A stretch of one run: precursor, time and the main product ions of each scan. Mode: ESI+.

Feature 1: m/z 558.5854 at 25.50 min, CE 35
471.725	999
462.347	697
546.828	203
465.738	113
456.388	110
543.989	91
503.793	79
503.133	78
509.565	76
497.049	55
547.583	54
497.923	53
537.333	38
546.144	38
463.111	34
433.875	23

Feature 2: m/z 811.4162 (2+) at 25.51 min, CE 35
736.600	999
680.093	504
788.145	200
737.513	195
1164.554	155
722.642	141
666.166	126
681.060	110
1165.541	93
1065.445	79
793.202	72
801.630	65
1222.658	58
794.101	48
789.133	48
1066.583	48
1166.592	42
1221.526	42

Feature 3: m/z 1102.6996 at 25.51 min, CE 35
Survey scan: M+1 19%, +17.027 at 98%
666.298	999
665.265	558
1084.550	451
648.404	302
1044.341	289
486.316	234
647.406	167
485.242	150
893.151	92
608.323	92
339.209	70
607.230	64
1074.396	58
971.337	53
745.550	48
504.176	48
989.618	40
632.178	39

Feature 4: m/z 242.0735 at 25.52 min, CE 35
201.050	999
221.045	643
185.091	558
200.017	518
224.159	481
219.074	409
204.037	399
208.851	386
156.988	369
213.951	324
233.147	290
149.113	246
218.101	235
224.789	197
206.111	186
109.101	180
172.073	172
131.041	152

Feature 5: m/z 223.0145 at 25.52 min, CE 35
207.035	999
209.092	74

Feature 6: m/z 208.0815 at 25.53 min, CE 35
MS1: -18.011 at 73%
192.004	999
180.028	204
138.139	163
193.018	160
194.033	145
152.189	144
151.132	71
186.981	59
167.100	37
149.190	24
134.133	21

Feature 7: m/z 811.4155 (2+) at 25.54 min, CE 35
736.627	999
680.556	304
679.824	265
1164.567	161
737.625	126
788.621	118
787.864	98
723.061	97
1165.542	82
1221.557	73
665.858	72
722.297	69
666.552	68
1065.536	60
793.310	55
801.744	47
794.040	47
994.505	42

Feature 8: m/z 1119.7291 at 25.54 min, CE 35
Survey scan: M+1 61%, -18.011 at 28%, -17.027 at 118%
1062.572	999
1103.974	324
667.330	170

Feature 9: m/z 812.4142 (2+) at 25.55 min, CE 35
737.202	999
680.666	522
737.986	390
788.847	168
681.456	154
723.309	150
1166.570	136
666.678	112
789.569	97
1165.606	94
794.179	76
1223.585	62
1164.628	58
1167.587	57
802.452	54
667.486	50
1066.573	49
803.219	49

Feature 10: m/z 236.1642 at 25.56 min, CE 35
166.044	999
86.094	611
87.114	337
151.118	93
221.157	32

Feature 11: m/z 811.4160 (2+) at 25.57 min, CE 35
737.007	999
736.317	977
680.103	717
788.136	336
1164.546	279
722.602	202
1165.527	199
666.142	181
793.244	155
680.913	131
801.701	116
1221.546	95
1065.437	95
737.978	90
1066.432	80
789.140	77
1222.622	73
667.058	69

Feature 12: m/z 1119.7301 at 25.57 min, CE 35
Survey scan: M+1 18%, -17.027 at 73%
946.908	999
863.380	493
1112.376	323
518.911	270
1093.359	183
972.983	78
1098.447	71

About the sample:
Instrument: LTQ-FT (Thermo Fisher Scientific)
This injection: blank or medium control
Data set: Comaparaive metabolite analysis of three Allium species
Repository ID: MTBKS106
